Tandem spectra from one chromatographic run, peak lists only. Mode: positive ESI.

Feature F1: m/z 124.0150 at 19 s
large, over 10%	124.015; 119.019; 101.025; 97.008; 122.019; 101.008
small, up to 10%	119.036; 100.024; 77.009; 96.044; 99.003; 83.014; 78.997; 78.009

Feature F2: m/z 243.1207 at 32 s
large, over 10%	243.120; 197.165
small, up to 10%	58.066; 137.060; 84.081; 86.096; 225.111; 165.054; 197.129; 183.065; 198.112; 119.049; 147.044

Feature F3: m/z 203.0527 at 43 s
large, over 10%	203.053; 86.096
small, up to 10%	147.117; 161.096; 155.122; 121.101; 132.102; 194.000; 123.127; 56.993

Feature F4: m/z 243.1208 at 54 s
large, over 10%	243.120; 197.165
small, up to 10%	141.187; 54.931

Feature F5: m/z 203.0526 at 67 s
large, over 10%	203.053; 158.060
small, up to 10%	161.095; 157.101; 175.087; 143.086; 119.086; 195.908; 95.086

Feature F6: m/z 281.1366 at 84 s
large, over 10%	281.137; 147.092
small, up to 10%	172.022; 213.848; 211.262

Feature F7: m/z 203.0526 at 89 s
large, over 10%	203.052; 105.070
small, up to 10%	161.096; 157.101; 95.085; 143.085; 121.101; 147.117; 99.083

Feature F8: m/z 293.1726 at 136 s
large, over 10%	293.173
small, up to 10%	81.070; 95.085; 74.061; 67.055; 229.155; 109.101; 84.081; 86.868; 123.051; 191.107; 79.070; 54.057

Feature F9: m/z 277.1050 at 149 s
large, over 10%	277.105
small, up to 10%	107.085; 119.085; 105.070; 136.075; 121.065; 109.065; 121.101; 93.070; 189.091; 95.049; 259.072; 135.118; 84.081

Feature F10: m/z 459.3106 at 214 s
large, over 10%	95.086; 145.101; 107.086; 173.133; 441.307; 371.222; 301.179; 149.096; 159.117; 423.295; 69.070; 121.101; 119.086; 81.070

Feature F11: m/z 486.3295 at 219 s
large, over 10%	119.086; 159.117; 145.101; 107.085; 173.133; 468.278; 95.086; 121.101; 161.133; 133.101; 160.120; 105.070; 171.117; 81.070

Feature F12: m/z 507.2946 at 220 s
large, over 10%	173.132; 109.065; 119.085; 157.101; 145.101; 171.117; 121.101; 133.101; 159.117; 123.081; 217.123; 107.086; 105.070; 149.096

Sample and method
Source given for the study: environmental samples
Acquired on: Q Exactive
Preparation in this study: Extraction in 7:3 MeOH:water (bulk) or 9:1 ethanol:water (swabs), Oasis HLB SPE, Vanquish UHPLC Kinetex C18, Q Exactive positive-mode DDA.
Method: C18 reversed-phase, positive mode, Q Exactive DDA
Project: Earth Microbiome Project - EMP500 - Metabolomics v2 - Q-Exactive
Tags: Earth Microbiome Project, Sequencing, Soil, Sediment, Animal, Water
